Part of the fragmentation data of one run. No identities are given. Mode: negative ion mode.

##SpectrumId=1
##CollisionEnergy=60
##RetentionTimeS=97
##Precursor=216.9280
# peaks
1) (78.9591; 999)
2) (96.9604; 92)
3) (96.9696; 470)
4) (198.9179; 18)

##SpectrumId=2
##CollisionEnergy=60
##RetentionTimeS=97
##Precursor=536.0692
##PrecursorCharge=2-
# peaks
1) (117.0346; 73)
2) (123.0454; 71)
3) (145.0296; 102)
4) (173.0250; 84)
5) (229.0137; 105)
6) (249.0405; 158)
7) (275.0198; 218)
8) (283.9966; 72)
9) (299.9908; 75)
10) (300.9987; 999)

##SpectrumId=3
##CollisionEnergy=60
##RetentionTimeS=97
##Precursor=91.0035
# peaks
1) (74.9279; 999)

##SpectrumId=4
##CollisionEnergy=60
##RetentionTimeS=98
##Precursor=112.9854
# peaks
1) (68.9958; 999)
2) (112.9856; 24)

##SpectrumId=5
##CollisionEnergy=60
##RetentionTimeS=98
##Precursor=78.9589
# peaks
1) (62.9641; 7)
2) (78.9590; 999)

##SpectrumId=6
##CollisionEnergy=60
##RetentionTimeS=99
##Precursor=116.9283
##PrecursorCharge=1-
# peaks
1) (73.0295; 53)
2) (99.9258; 942)
3) (116.9285; 999)

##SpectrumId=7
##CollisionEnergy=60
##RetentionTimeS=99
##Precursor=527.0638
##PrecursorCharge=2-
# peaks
1) (109.0295; 445)
2) (123.0452; 288)
3) (125.0246; 261)
4) (229.0143; 418)
5) (275.0209; 361)
6) (289.0713; 345)
7) (299.0197; 297)
8) (299.9899; 260)
9) (300.9978; 999)
10) (343.0103; 306)

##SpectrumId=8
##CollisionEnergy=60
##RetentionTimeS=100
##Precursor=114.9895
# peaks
1) (68.9958; 999)
2) (69.9992; 34)
3) (78.9590; 38)
4) (97.9313; 115)
5) (114.9903; 32)

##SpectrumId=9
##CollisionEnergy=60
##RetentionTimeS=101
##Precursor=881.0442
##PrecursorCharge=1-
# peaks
1) (96.9599; 77)
2) (145.0295; 122)
3) (173.0244; 97)
4) (185.0246; 83)
5) (201.0188; 85)
6) (229.0138; 148)
7) (257.0096; 95)
8) (275.0199; 323)
9) (283.9962; 72)
10) (300.9988; 999)

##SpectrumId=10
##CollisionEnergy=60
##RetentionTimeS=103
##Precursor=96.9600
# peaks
1) (78.9590; 999)
2) (96.9601; 38)

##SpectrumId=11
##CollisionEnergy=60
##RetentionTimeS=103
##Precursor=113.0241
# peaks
1) (68.9958; 999)

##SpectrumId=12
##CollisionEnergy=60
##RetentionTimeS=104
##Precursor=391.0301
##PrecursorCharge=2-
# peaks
1) (78.9590; 219)
2) (124.0164; 220)
3) (125.0249; 283)
4) (145.0290; 254)
5) (169.0144; 317)
6) (173.0242; 294)
7) (229.0145; 353)
8) (275.0193; 394)
9) (300.9986; 999)
10) (391.0323; 221)

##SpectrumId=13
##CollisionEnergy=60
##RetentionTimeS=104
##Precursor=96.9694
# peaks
1) (78.9590; 999)
2) (96.9697; 87)

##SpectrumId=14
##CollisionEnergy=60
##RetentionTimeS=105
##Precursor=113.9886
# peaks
1) (68.9958; 999)
2) (69.9991; 955)
3) (113.9889; 44)

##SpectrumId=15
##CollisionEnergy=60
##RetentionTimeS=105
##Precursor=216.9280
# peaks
1) (78.9591; 999)
2) (96.9603; 83)
3) (96.9696; 473)
4) (198.9176; 22)

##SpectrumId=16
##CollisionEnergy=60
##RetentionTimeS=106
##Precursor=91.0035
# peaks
1) (53.3582; 785)
2) (53.6883; 918)
3) (59.0659; 999)
4) (61.9107; 874)
5) (64.1088; 844)
6) (70.2952; 967)

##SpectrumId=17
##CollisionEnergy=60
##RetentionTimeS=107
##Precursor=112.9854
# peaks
1) (68.9958; 999)
2) (112.9856; 26)

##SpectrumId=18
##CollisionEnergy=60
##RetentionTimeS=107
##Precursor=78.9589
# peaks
1) (62.9641; 7)
2) (78.9590; 999)

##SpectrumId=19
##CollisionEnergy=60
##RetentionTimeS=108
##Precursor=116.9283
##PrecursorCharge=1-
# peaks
1) (71.0502; 15)
2) (73.0295; 39)
3) (99.9258; 920)
4) (116.9285; 999)

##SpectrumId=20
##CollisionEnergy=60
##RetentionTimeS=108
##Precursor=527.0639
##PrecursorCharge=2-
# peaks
1) (109.0294; 189)
2) (123.0451; 271)
3) (275.0197; 281)
4) (289.0721; 453)
5) (299.0193; 243)
6) (299.9918; 201)
7) (300.9989; 999)
8) (315.0157; 196)
9) (343.0073; 243)
10) (421.0418; 199)

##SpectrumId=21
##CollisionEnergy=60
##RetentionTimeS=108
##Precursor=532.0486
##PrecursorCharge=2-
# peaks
1) (123.0085; 285)
2) (125.0243; 523)
3) (161.0242; 395)
4) (163.0410; 347)
5) (173.0244; 393)
6) (203.0343; 288)
7) (231.0299; 314)
8) (249.0414; 398)
9) (275.0194; 635)
10) (300.9982; 999)

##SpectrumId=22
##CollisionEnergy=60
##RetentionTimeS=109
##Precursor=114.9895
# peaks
1) (68.9958; 999)
2) (69.9991; 24)
3) (71.0139; 11)
4) (71.0502; 12)
5) (78.9591; 25)
6) (97.9313; 106)
7) (114.9900; 22)

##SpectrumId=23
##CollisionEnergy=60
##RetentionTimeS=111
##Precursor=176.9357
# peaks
1) (59.0138; 32)
2) (62.9640; 17)
3) (71.0140; 34)
4) (75.0089; 10)
5) (78.9590; 999)
6) (87.0086; 11)
7) (99.0088; 18)
8) (158.9254; 90)
9) (176.9358; 58)

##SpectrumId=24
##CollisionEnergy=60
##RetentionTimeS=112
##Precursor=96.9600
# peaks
1) (78.9590; 999)
2) (96.9601; 39)

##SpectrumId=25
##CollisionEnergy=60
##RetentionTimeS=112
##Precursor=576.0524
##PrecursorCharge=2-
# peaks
1) (123.0453; 342)
2) (125.0244; 264)
3) (137.0244; 324)
4) (275.0183; 334)
5) (289.0718; 471)
6) (299.0200; 253)
7) (300.9993; 999)
8) (343.0090; 319)
9) (382.0268; 290)
10) (421.0438; 300)

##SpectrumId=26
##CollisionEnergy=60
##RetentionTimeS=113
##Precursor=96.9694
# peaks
1) (78.9590; 999)
2) (96.9697; 97)

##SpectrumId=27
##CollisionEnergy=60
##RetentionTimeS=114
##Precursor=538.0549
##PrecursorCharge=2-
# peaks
1) (109.0294; 278)
2) (137.0242; 441)
3) (201.0207; 247)
4) (257.0098; 190)
5) (275.0202; 492)
6) (289.0709; 228)
7) (299.0199; 556)
8) (300.9992; 999)
9) (322.9799; 344)
10) (945.9703; 184)

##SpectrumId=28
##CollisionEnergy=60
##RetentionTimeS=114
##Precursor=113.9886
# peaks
1) (68.9958; 999)
2) (69.9991; 954)
3) (113.9891; 47)

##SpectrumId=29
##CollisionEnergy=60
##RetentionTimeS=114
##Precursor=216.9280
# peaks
1) (59.0138; 14)
2) (78.9590; 999)
3) (96.9603; 81)
4) (96.9696; 491)
5) (198.9187; 23)

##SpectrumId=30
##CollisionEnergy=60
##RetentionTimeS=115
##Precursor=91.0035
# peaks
1) (60.0277; 755)
2) (60.0806; 716)
3) (60.9172; 827)
4) (63.9808; 783)
5) (66.0832; 890)
6) (74.0657; 913)
7) (74.9911; 999)
8) (76.0169; 788)
9) (80.9332; 955)
10) (81.0192; 924)

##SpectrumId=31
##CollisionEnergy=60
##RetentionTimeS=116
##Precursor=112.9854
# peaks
1) (68.9958; 999)
2) (112.9856; 25)

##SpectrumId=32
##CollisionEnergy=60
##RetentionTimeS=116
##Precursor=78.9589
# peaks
1) (62.9641; 8)
2) (78.9590; 999)

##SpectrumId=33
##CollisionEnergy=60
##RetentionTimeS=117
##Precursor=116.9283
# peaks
1) (59.0139; 344)
2) (73.0295; 46)
3) (99.9258; 907)
4) (116.9285; 999)

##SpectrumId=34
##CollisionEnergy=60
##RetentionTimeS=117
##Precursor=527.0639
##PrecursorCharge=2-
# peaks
1) (123.0449; 280)
2) (245.0821; 182)
3) (257.0104; 189)
4) (275.0199; 327)
5) (289.0718; 427)
6) (299.0200; 281)
7) (299.9928; 185)
8) (300.9989; 999)
9) (343.0109; 353)
10) (421.0408; 189)

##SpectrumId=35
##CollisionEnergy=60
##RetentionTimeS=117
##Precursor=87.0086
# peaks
1) (83.0151; 118)
2) (87.0088; 999)

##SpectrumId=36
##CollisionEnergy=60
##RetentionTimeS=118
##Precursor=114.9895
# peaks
1) (68.9958; 999)
2) (69.9990; 38)
3) (78.9590; 42)
4) (97.9313; 101)
5) (114.9901; 18)

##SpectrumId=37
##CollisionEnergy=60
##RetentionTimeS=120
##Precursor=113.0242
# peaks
1) (68.9957; 999)

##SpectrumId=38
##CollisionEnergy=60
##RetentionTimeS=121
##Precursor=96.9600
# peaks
1) (78.9590; 999)
2) (96.9601; 41)

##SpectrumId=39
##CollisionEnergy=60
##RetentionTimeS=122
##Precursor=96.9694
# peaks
1) (78.9590; 999)
2) (96.9696; 86)

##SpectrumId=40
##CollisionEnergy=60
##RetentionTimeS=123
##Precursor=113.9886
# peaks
1) (68.9958; 999)
2) (69.9991; 958)
3) (113.9889; 47)

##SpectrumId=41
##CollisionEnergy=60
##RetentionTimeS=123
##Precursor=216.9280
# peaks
1) (78.9591; 999)
2) (96.9604; 79)
3) (96.9696; 473)
4) (198.9188; 14)

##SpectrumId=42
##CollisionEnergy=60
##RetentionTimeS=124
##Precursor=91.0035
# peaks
1) (52.2574; 999)
2) (55.2589; 878)
3) (58.7897; 786)
4) (72.0026; 699)
5) (77.2195; 716)

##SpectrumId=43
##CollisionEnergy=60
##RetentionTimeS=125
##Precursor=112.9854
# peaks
1) (68.9958; 999)
2) (112.9856; 25)

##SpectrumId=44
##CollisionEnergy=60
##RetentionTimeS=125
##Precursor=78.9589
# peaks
1) (62.9641; 8)
2) (78.9591; 999)

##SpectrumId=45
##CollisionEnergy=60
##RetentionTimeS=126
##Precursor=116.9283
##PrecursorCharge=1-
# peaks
1) (59.0139; 15)
2) (73.0295; 37)
3) (99.9258; 882)
4) (116.9286; 999)

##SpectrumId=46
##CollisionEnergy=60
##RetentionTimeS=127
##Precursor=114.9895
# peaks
1) (68.9958; 999)
2) (69.9991; 33)
3) (71.0138; 13)
4) (78.9589; 35)
5) (97.9314; 104)
6) (114.9901; 24)

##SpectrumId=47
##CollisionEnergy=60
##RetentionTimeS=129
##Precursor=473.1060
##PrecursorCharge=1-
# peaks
1) (78.9591; 999)
2) (96.9696; 618)
3) (146.9944; 16)
4) (166.1616; 16)
5) (195.0685; 18)
6) (219.0193; 20)
7) (270.7941; 20)
8) (297.2506; 17)
9) (310.7503; 17)
10) (359.1517; 19)

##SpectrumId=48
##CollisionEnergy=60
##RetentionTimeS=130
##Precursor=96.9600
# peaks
1) (78.9590; 999)
2) (96.9601; 39)

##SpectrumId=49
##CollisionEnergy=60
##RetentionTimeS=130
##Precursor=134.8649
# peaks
1) (75.0086; 17)
2) (78.9590; 85)
3) (92.0262; 11)
4) (96.9696; 97)
5) (99.9257; 35)
6) (134.8654; 999)

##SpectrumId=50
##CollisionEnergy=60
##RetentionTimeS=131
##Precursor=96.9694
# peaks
1) (78.9590; 999)
2) (96.9697; 92)

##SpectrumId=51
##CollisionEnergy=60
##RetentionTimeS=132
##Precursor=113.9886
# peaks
1) (68.9958; 999)
2) (69.9991; 965)
3) (113.9888; 48)

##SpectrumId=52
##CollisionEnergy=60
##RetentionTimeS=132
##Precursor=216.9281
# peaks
1) (78.9591; 999)
2) (96.9604; 79)
3) (96.9696; 435)
4) (198.9183; 18)

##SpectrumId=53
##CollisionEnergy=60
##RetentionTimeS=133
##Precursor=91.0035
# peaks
1) (67.7733; 844)
2) (81.3769; 999)

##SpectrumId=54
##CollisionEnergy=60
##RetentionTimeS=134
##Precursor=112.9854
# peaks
1) (68.9958; 999)
2) (112.9857; 23)

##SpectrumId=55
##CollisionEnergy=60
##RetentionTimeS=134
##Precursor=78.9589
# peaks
1) (62.9640; 6)
2) (78.9590; 999)

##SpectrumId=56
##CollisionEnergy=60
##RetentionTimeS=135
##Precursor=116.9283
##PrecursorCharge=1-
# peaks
1) (59.0139; 11)
2) (73.0294; 29)
3) (99.9258; 874)
4) (116.9285; 999)

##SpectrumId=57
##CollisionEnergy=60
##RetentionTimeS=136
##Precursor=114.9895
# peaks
1) (68.9958; 999)
2) (69.9990; 31)
3) (71.0137; 12)
4) (78.9589; 32)
5) (97.9313; 146)
6) (114.9898; 23)

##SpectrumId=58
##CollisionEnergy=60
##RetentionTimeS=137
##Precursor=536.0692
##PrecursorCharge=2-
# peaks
1) (91.4617; 79)
2) (145.0302; 112)
3) (173.0242; 97)
4) (185.0251; 77)
5) (216.0071; 73)
6) (229.0147; 107)
7) (231.0306; 97)
8) (249.0398; 174)
9) (275.0194; 222)
10) (300.9984; 999)

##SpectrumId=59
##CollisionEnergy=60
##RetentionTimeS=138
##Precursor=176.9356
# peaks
1) (59.0137; 24)
2) (71.0138; 27)
3) (78.9591; 999)
4) (99.0085; 13)
5) (158.9253; 75)
6) (176.9356; 59)

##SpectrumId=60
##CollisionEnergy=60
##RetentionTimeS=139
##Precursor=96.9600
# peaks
1) (78.9590; 999)
2) (96.9601; 39)

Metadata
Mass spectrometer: Thermo Q Exactive Orbitrap
Study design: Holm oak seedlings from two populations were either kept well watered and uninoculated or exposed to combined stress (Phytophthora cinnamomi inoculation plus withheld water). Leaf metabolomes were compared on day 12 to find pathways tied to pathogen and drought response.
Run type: pooled QC
Method: negative mode
Sample: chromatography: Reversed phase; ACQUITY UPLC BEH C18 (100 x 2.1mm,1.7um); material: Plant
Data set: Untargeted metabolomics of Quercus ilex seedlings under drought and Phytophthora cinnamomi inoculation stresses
